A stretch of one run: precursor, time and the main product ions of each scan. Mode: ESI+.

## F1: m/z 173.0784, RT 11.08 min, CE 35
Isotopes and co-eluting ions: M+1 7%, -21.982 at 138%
ion 43.0177: 12, ion 72.9369: 21, ion 86.0962: 16, ion 90.9031: 17, ion 122.0782: 10, ion 122.9804: 12, ion 173.0781: 100

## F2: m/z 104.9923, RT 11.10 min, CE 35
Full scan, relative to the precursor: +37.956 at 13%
ion 44.0494: 29, ion 45.0334: 39, ion 51.0229: 31, ion 58.0648: 92, ion 60.0805: 68, ion 77.0381: 35, ion 79.0538: 36, ion 95.0489: 100

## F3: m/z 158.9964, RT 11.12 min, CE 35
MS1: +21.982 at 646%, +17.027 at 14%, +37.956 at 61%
ion 52.0385: 36, ion 55.0540: 37, ion 58.0649: 56, ion 72.0805: 66, ion 88.0754: 36, ion 103.1383: 40, ion 125.8797: 30, ion 131.1176: 100

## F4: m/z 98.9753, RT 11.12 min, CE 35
ion 42.0337: 65, ion 43.0177: 72, ion 56.9645: 100, ion 70.0101: 29, ion 71.0601: 34, ion 81.0446: 40

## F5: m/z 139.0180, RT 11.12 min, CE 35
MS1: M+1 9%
ion 56.9645: 100, ion 83.0600: 10

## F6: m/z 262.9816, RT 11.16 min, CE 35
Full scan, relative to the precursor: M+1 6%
ion 85.0228: 4, ion 98.9749: 16, ion 104.9919: 100, ion 116.9854: 5, ion 123.9968: 4, ion 180.9779: 11, ion 198.9883: 4

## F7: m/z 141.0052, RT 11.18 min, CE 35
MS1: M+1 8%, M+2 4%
ion 43.0177: 100, ion 55.0541: 83, ion 56.9646: 100, ion 57.9347: 68, ion 58.9604: 52, ion 81.0444: 62, ion 127.1023: 50, ion 136.1216: 53

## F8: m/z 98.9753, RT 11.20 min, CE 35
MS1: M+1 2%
ion 42.0337: 51, ion 43.0177: 100, ion 52.9373: 32, ion 54.9837: 31, ion 55.0177: 30, ion 56.9646: 74, ion 57.9383: 31, ion 71.0602: 63, ion 84.9215: 30

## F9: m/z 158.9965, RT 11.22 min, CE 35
ion 47.9073: 45, ion 56.9645: 50, ion 58.0650: 75, ion 70.0649: 53, ion 72.0806: 76, ion 76.9326: 53, ion 88.0754: 75, ion 108.1266: 42, ion 131.1174: 100

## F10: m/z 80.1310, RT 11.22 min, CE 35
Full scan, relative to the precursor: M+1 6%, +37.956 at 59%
ion 42.0416: 9, ion 44.0462: 23, ion 60.0743: 37, ion 60.0760: 11, ion 61.0916: 7, ion 62.0884: 100

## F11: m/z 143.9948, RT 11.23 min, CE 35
ion 43.0177: 54, ion 44.0493: 72, ion 61.9275: 54, ion 70.0649: 58, ion 81.0696: 100, ion 117.1375: 45, ion 128.1145: 49

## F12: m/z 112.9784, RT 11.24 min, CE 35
ion 41.0385: 51, ion 42.0337: 36, ion 43.0177: 53, ion 44.0493: 100, ion 69.0331: 42, ion 78.9920: 28, ion 84.0809: 39, ion 85.0759: 32, ion 95.0598: 32, ion 97.0098: 27

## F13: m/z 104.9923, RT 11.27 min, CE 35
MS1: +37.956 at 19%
ion 45.0332: 44, ion 45.0542: 38, ion 52.9987: 33, ion 58.0649: 45, ion 60.0806: 80, ion 72.9287: 33, ion 77.0384: 77, ion 95.0488: 100

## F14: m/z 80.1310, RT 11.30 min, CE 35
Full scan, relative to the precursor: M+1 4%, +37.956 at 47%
ion 42.0416: 10, ion 44.0462: 31, ion 48.0744: 7, ion 60.0743: 29, ion 62.0884: 100

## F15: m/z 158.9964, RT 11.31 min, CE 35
ion 42.9027: 34, ion 44.0494: 37, ion 46.9757: 34, ion 58.0650: 79, ion 67.0324: 34, ion 72.0805: 100, ion 88.0754: 50, ion 98.9751: 43, ion 99.9782: 50, ion 131.1175: 85, ion 133.1141: 36

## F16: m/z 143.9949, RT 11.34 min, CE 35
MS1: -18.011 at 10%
ion 43.0177: 98, ion 44.0494: 84, ion 53.8986: 96, ion 61.9277: 100, ion 86.0963: 92, ion 110.9874: 83

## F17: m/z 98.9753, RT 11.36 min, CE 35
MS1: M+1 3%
ion 40.0297: 33, ion 42.0337: 68, ion 43.0176: 100, ion 47.0693: 28, ion 56.9645: 92, ion 62.0343: 27, ion 71.0603: 47, ion 78.0022: 29, ion 81.0445: 40

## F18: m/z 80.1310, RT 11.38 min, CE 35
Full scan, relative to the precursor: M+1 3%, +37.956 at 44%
ion 44.0462: 30, ion 47.9335: 6, ion 55.0416: 6, ion 60.0743: 35, ion 62.0884: 100, ion 76.9187: 6

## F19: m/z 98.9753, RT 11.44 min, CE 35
ion 41.0385: 43, ion 42.0337: 88, ion 42.9432: 41, ion 43.0177: 100, ion 44.0646: 43, ion 54.0334: 48, ion 55.0177: 40, ion 55.0540: 99, ion 56.9059: 50, ion 56.9646: 92, ion 78.8771: 40, ion 81.0443: 64

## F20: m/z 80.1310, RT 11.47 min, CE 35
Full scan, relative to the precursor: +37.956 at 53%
ion 40.0664: 7, ion 42.0417: 9, ion 44.0462: 36, ion 60.0743: 38, ion 62.0884: 100, ion 68.9845: 7

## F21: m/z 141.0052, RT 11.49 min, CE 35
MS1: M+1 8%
ion 42.0337: 89, ion 43.0177: 100, ion 44.9073: 46, ion 56.9646: 55, ion 57.9346: 75, ion 67.0540: 55, ion 101.1236: 54, ion 130.1692: 57

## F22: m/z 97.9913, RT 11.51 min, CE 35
ion 42.0337: 29, ion 43.0177: 30, ion 56.0492: 68, ion 56.9646: 100, ion 70.0648: 74

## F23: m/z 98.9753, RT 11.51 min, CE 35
ion 42.0337: 42, ion 43.0177: 100, ion 54.0338: 46, ion 55.0541: 61, ion 56.9647: 39, ion 81.0446: 68

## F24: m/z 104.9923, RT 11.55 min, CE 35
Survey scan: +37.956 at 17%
ion 43.9068: 28, ion 44.0492: 52, ion 48.8967: 26, ion 58.0650: 59, ion 60.0806: 75, ion 66.9094: 29, ion 77.0383: 31, ion 83.0687: 30, ion 95.0486: 100

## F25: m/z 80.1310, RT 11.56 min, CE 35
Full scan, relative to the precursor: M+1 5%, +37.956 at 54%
ion 40.9190: 8, ion 44.0462: 42, ion 60.0743: 29, ion 61.0916: 9, ion 62.0884: 100

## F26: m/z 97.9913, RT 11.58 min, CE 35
ion 41.0385: 30, ion 42.0337: 63, ion 43.0177: 44, ion 43.9833: 28, ion 56.0493: 52, ion 56.9646: 100, ion 58.9252: 28, ion 70.0649: 39, ion 78.9410: 27, ion 79.9284: 28, ion 94.0227: 29

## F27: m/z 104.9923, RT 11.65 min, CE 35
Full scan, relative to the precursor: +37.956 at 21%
ion 44.0493: 34, ion 45.0333: 26, ion 58.0649: 75, ion 60.0806: 49, ion 77.0383: 67, ion 83.1161: 32, ion 95.0488: 100

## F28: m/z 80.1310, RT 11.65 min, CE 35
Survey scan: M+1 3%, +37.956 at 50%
ion 42.0416: 15, ion 44.0462: 25, ion 60.0743: 31, ion 62.0884: 100

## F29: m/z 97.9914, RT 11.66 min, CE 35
ion 41.0384: 38, ion 42.0337: 62, ion 43.0177: 47, ion 52.0772: 40, ion 56.0493: 100, ion 56.9646: 72, ion 70.0648: 87

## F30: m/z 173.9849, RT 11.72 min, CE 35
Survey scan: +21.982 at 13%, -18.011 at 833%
ion 44.0494: 100, ion 61.9542: 51, ion 70.0525: 60, ion 86.0599: 85

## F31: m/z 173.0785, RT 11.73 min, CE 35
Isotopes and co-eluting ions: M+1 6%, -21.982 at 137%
ion 43.0177: 11, ion 50.9535: 12, ion 50.9944: 10, ion 54.9762: 12, ion 67.0540: 19, ion 72.9370: 14, ion 86.0962: 13, ion 90.9032: 23, ion 103.9160: 11, ion 158.9925: 12, ion 173.0780: 100

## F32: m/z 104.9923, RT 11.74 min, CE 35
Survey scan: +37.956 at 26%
ion 45.0334: 39, ion 58.0649: 54, ion 60.0806: 67, ion 77.0382: 52, ion 95.0488: 100, ion 101.0486: 32

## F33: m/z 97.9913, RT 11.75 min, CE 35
ion 42.0337: 66, ion 43.0177: 66, ion 56.0492: 100, ion 65.9305: 40, ion 70.0648: 75

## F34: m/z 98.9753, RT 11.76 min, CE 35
ion 42.0337: 56, ion 43.0177: 100, ion 56.0493: 32, ion 71.0602: 35, ion 75.1007: 27, ion 82.0646: 31

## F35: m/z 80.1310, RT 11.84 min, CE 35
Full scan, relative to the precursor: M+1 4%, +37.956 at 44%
ion 44.0462: 27, ion 55.0336: 6, ion 60.0743: 23, ion 62.0884: 100

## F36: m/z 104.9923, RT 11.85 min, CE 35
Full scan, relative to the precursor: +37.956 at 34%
ion 44.0493: 29, ion 45.0333: 43, ion 58.0648: 100, ion 60.0805: 90, ion 64.0155: 37, ion 77.0386: 30, ion 79.0543: 34, ion 95.0487: 90, ion 101.0636: 29

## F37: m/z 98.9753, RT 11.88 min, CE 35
ion 42.0337: 55, ion 43.0177: 100, ion 56.9646: 28, ion 71.0601: 28, ion 85.0867: 26

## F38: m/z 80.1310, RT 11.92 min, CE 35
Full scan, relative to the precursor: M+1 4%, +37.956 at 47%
ion 44.0462: 40, ion 60.0744: 28, ion 62.0884: 100, ion 68.0291: 7

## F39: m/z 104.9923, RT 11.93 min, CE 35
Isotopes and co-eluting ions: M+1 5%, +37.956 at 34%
ion 44.0493: 41, ion 45.0334: 52, ion 51.0791: 37, ion 51.0805: 36, ion 58.0651: 58, ion 60.0805: 100, ion 79.0543: 39, ion 93.0216: 33, ion 95.0489: 72

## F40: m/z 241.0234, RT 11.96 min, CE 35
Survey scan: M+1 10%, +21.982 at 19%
ion 56.9645: 8, ion 98.9750: 100, ion 116.9855: 38, ion 140.0013: 9, ion 158.0120: 4

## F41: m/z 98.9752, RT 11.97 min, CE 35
ion 42.0337: 48, ion 43.0176: 100, ion 71.0601: 28, ion 93.9263: 22

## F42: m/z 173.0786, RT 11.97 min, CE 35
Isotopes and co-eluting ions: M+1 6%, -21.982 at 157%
ion 70.0808: 14, ion 72.9366: 16, ion 86.0961: 20, ion 88.0076: 13, ion 90.9030: 29, ion 91.0540: 23, ion 173.0781: 100

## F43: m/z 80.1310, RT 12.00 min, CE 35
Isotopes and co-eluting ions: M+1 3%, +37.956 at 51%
ion 44.0462: 38, ion 60.0744: 21, ion 61.0916: 13, ion 62.0533: 7, ion 62.0884: 100, ion 67.8835: 10, ion 74.0306: 7

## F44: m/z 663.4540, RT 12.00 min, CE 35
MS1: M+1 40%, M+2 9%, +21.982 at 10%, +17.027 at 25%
ion 251.0463: 5, ion 327.0775: 60, ion 383.1399: 76, ion 439.2025: 76, ion 495.2648: 100, ion 551.3276: 31, ion 607.3901: 34, ion 663.4526: 21

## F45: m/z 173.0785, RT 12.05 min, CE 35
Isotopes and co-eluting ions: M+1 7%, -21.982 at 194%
ion 43.0177: 24, ion 45.0117: 24, ion 86.0962: 27, ion 90.9030: 51, ion 131.0851: 26, ion 157.0414: 23, ion 166.8591: 27, ion 173.0782: 100

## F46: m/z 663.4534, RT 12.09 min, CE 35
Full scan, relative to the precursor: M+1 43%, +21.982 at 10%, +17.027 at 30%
ion 251.0463: 5, ion 327.0777: 67, ion 383.1401: 82, ion 439.2027: 81, ion 495.2651: 100, ion 551.3279: 33, ion 607.3903: 36, ion 663.4528: 23

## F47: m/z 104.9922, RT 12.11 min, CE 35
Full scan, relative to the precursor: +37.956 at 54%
ion 45.0334: 47, ion 53.0083: 33, ion 58.0650: 43, ion 60.0805: 100, ion 64.0156: 34, ion 77.0382: 29, ion 95.0489: 77

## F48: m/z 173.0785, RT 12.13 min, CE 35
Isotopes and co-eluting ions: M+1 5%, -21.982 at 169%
ion 49.9163: 15, ion 58.0537: 16, ion 67.0541: 21, ion 81.0693: 19, ion 81.9335: 16, ion 86.0963: 27, ion 90.9029: 40, ion 91.0542: 19, ion 173.0779: 100

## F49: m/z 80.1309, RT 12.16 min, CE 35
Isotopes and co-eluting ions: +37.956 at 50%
ion 44.0462: 36, ion 60.0742: 29, ion 62.0884: 100

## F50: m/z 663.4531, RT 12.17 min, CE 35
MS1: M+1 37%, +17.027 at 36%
ion 251.0463: 6, ion 327.0775: 63, ion 383.1400: 83, ion 439.2025: 78, ion 495.2648: 100, ion 551.3275: 31, ion 607.3899: 34, ion 663.4525: 22

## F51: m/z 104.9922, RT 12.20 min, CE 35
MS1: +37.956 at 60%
ion 44.0493: 38, ion 45.0333: 63, ion 58.0649: 90, ion 60.0805: 100, ion 63.9560: 32, ion 83.0275: 33, ion 92.8937: 27, ion 95.0489: 59, ion 97.1295: 27

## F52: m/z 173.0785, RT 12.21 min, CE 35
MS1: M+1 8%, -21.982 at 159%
ion 54.9944: 22, ion 55.0484: 23, ion 67.0540: 27, ion 69.8859: 23, ion 86.0960: 27, ion 90.9029: 43, ion 113.1126: 23, ion 165.8465: 21, ion 173.0780: 100

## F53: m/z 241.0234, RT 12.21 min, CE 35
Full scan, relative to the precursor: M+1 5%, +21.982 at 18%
ion 56.9646: 7, ion 62.9815: 6, ion 74.0234: 4, ion 98.9750: 100, ion 116.9855: 31, ion 120.0109: 6, ion 134.9953: 4, ion 135.0001: 5, ion 140.0014: 6, ion 159.0072: 4

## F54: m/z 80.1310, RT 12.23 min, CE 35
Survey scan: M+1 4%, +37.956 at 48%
ion 42.0416: 8, ion 44.0461: 29, ion 53.0383: 6, ion 60.0219: 6, ion 60.0743: 27, ion 60.0758: 6, ion 61.0917: 12, ion 62.0884: 100, ion 65.0593: 6

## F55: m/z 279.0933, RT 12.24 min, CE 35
ion 56.0856: 41, ion 113.9054: 39, ion 114.0909: 52, ion 128.1330: 50, ion 142.0857: 61, ion 143.0892: 44, ion 149.0231: 48, ion 150.0990: 76, ion 154.9413: 86, ion 201.0465: 50, ion 216.9275: 37, ion 219.0562: 83, ion 264.8751: 40, ion 279.0922: 100

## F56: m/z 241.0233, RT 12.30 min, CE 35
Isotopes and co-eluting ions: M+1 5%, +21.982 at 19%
ion 45.0334: 6, ion 56.9646: 6, ion 62.9815: 7, ion 64.9773: 6, ion 74.0234: 5, ion 98.9750: 100, ion 107.0378: 4, ion 116.9856: 30, ion 120.0113: 5, ion 134.9994: 14, ion 140.0014: 10, ion 177.0072: 5

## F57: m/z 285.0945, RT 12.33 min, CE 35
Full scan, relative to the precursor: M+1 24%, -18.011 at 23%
ion 48.0700: 42, ion 59.0584: 36, ion 62.9357: 44, ion 74.0930: 41, ion 142.8349: 39, ion 182.7848: 40, ion 253.0679: 100, ion 268.0911: 75, ion 285.0947: 83

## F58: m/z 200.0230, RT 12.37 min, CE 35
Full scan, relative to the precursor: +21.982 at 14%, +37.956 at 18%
ion 57.0698: 63, ion 64.9771: 54, ion 74.0964: 69, ion 77.0786: 54, ion 98.9748: 100, ion 193.0259: 42

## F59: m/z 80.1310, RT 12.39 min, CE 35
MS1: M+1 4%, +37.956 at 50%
ion 44.0462: 34, ion 52.9087: 6, ion 60.0744: 19, ion 60.0760: 7, ion 62.0884: 100, ion 66.8841: 7

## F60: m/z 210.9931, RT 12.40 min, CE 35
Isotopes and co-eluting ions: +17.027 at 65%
ion 67.0540: 88, ion 81.0698: 100, ion 102.9268: 87, ion 186.7810: 98

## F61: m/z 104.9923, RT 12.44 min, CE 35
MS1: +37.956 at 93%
ion 44.0493: 29, ion 45.0333: 67, ion 58.0649: 48, ion 60.0805: 100, ion 60.0822: 29, ion 95.0490: 28

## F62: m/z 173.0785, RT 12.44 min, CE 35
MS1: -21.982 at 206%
ion 67.0540: 48, ion 86.0962: 71, ion 109.9725: 40, ion 130.1450: 34, ion 132.1370: 37, ion 173.0783: 100

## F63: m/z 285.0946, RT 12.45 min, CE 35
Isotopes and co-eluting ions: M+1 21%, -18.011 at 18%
ion 77.0511: 37, ion 79.0040: 34, ion 106.8898: 37, ion 222.2056: 38, ion 253.0679: 98, ion 268.0911: 100, ion 285.0932: 99

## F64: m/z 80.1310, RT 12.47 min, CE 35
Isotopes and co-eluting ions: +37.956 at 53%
ion 42.0416: 11, ion 44.0462: 31, ion 46.0128: 8, ion 51.0416: 9, ion 53.9419: 7, ion 56.9839: 7, ion 60.0743: 26, ion 62.0884: 100, ion 70.9914: 6

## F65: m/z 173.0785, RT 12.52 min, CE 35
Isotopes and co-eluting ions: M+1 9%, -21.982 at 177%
ion 49.0071: 51, ion 86.0961: 59, ion 91.0539: 49, ion 113.8615: 38, ion 173.0782: 100

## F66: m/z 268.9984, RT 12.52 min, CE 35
ion 51.8962: 10, ion 52.0583: 10, ion 66.9420: 11, ion 104.9918: 100, ion 213.0365: 25, ion 241.0676: 38

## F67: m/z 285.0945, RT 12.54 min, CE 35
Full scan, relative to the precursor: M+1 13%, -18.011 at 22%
ion 51.0822: 30, ion 57.0070: 30, ion 62.9993: 35, ion 70.0990: 31, ion 147.9557: 38, ion 184.2152: 35, ion 217.9758: 34, ion 250.7918: 34, ion 253.0677: 100, ion 261.1746: 37, ion 268.0909: 67, ion 285.0943: 90

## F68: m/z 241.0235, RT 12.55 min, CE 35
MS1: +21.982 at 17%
ion 45.0529: 6, ion 52.9119: 7, ion 56.9646: 8, ion 62.9815: 12, ion 64.0913: 7, ion 64.9774: 10, ion 74.0235: 9, ion 98.9749: 100, ion 107.0378: 14, ion 116.9855: 30, ion 134.9997: 16, ion 135.9565: 7, ion 140.0015: 13, ion 151.0590: 6

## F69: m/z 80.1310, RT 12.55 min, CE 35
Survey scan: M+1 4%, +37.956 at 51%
ion 44.0462: 46, ion 60.0743: 28, ion 62.0884: 100

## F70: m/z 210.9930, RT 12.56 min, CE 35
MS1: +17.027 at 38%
ion 51.0578: 97, ion 53.0030: 73, ion 55.0540: 92, ion 95.0853: 100, ion 206.0544: 79

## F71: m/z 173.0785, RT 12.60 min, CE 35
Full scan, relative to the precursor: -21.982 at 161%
ion 51.0597: 38, ion 55.0541: 35, ion 56.9076: 34, ion 67.0537: 40, ion 86.0963: 61, ion 131.0853: 48, ion 150.9248: 36, ion 173.0778: 100

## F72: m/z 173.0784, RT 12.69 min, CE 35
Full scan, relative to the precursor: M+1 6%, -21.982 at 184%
ion 66.9009: 32, ion 67.0538: 39, ion 71.0852: 35, ion 79.1101: 31, ion 86.0375: 27, ion 86.0961: 71, ion 87.0498: 29, ion 91.0540: 50, ion 142.8476: 28, ion 157.9623: 38, ion 173.0779: 100

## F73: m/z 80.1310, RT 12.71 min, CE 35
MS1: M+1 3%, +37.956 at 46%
ion 42.0417: 9, ion 44.0462: 36, ion 47.9262: 8, ion 60.0744: 26, ion 62.0884: 100, ion 71.8952: 8

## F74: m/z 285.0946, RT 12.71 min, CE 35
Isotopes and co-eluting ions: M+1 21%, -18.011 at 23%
ion 53.0110: 32, ion 63.0128: 29, ion 80.0754: 34, ion 82.0161: 32, ion 86.0145: 36, ion 114.8914: 35, ion 125.9693: 29, ion 253.0679: 81, ion 259.9007: 38, ion 268.0918: 76, ion 285.0936: 100

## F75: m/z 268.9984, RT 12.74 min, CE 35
ion 91.0538: 22, ion 91.9441: 11, ion 104.9919: 100, ion 114.9800: 15, ion 134.9540: 13, ion 167.0463: 12, ion 186.1376: 11, ion 196.1589: 12, ion 212.0647: 12, ion 213.0360: 32, ion 240.2710: 11, ion 241.0673: 32

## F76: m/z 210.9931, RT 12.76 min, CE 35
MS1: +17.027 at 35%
ion 48.9912: 99, ion 81.0697: 100, ion 139.0423: 92, ion 195.8818: 92

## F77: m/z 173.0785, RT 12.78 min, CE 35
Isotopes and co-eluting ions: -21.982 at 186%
ion 54.9879: 43, ion 55.0541: 58, ion 84.9290: 49, ion 86.0960: 100, ion 95.0600: 42, ion 105.0386: 52, ion 131.0852: 70, ion 151.8183: 45, ion 169.8089: 55, ion 173.0782: 58

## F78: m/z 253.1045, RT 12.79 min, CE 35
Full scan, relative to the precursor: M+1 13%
ion 52.8998: 22, ion 68.9736: 23, ion 85.0363: 18, ion 128.9555: 24, ion 137.1549: 23, ion 146.9667: 25, ion 157.1440: 18, ion 188.9770: 23, ion 213.0381: 22, ion 238.0800: 37, ion 253.1042: 100

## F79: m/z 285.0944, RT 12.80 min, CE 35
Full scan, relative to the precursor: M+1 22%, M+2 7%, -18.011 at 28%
ion 60.9292: 21, ion 88.8966: 20, ion 96.0686: 21, ion 186.9308: 23, ion 253.0676: 47, ion 268.0901: 55, ion 285.0941: 100

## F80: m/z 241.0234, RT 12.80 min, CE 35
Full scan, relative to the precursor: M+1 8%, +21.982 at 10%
ion 59.9436: 8, ion 62.8903: 7, ion 62.9815: 21, ion 98.9750: 100, ion 116.9855: 25, ion 134.9995: 13, ion 160.8822: 10, ion 214.1186: 8

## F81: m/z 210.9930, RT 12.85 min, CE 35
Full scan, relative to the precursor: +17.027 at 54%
ion 67.0541: 47, ion 69.0696: 58, ion 81.0695: 100, ion 95.0852: 42, ion 115.8679: 45, ion 171.9598: 48

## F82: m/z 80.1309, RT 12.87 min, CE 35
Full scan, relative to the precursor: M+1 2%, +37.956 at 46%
ion 42.0416: 9, ion 44.0462: 30, ion 56.9842: 7, ion 60.0743: 27, ion 61.0917: 8, ion 62.0884: 100

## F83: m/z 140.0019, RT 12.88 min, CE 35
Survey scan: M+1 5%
ion 70.0470: 36, ion 83.0600: 55, ion 98.9839: 100

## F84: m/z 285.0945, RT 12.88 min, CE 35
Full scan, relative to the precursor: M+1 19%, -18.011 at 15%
ion 105.0692: 26, ion 105.1291: 21, ion 141.0270: 22, ion 201.0647: 29, ion 205.0464: 24, ion 221.9426: 23, ion 253.0673: 69, ion 261.0408: 28, ion 264.0795: 26, ion 268.0908: 73, ion 285.0945: 100

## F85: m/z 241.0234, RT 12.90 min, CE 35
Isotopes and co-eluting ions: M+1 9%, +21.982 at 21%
ion 55.0236: 9, ion 56.9647: 11, ion 64.9772: 15, ion 74.0234: 14, ion 98.9749: 100, ion 116.9854: 31, ion 132.0884: 10, ion 134.9998: 10, ion 141.8537: 10, ion 194.8557: 10, ion 215.0357: 11

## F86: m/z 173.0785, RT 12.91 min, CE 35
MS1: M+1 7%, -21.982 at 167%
ion 49.0023: 46, ion 63.0220: 40, ion 67.0541: 77, ion 86.0964: 100, ion 90.9030: 57, ion 91.0539: 53, ion 93.9997: 44, ion 131.0853: 62, ion 173.0782: 78

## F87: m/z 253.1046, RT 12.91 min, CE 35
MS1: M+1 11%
ion 45.0333: 16, ion 45.9767: 16, ion 81.9465: 14, ion 82.0560: 14, ion 83.0231: 14, ion 86.9147: 13, ion 128.9557: 19, ion 145.9666: 19, ion 146.9665: 23, ion 158.1072: 16, ion 164.9774: 15, ion 209.9099: 17, ion 238.0808: 33, ion 253.1043: 100

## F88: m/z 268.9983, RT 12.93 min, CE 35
ion 56.9331: 14, ion 57.0697: 14, ion 83.0138: 12, ion 104.9918: 100, ion 173.0922: 13, ion 181.1773: 12, ion 213.0362: 76, ion 225.0366: 17, ion 240.0727: 13, ion 241.0676: 100

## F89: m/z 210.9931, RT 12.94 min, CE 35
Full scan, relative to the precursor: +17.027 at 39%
ion 41.0384: 70, ion 43.0177: 100, ion 62.0809: 62, ion 81.0695: 86, ion 93.0639: 57, ion 95.0853: 78

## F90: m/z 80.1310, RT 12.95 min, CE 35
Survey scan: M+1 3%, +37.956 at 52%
ion 44.0462: 42, ion 60.0744: 40, ion 62.0884: 100

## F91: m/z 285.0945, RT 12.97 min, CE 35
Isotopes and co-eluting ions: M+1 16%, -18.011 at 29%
ion 48.9944: 22, ion 94.0540: 23, ion 117.8862: 21, ion 127.1515: 22, ion 253.0680: 52, ion 257.0616: 32, ion 268.0913: 51, ion 285.0935: 100

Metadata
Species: Homo sapiens
Instrument: Thermo Orbitrap Fusion Lumos Tribrid
Run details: time: day 28 after CAR T infusion; clinical group: leukemia, short-term responder to CD19 CAR T therapy; method: HILIC positive; treatment: CD19 CAR T cell therapy; material: bone marrow serum; sample source: Bone marrow serum
Title: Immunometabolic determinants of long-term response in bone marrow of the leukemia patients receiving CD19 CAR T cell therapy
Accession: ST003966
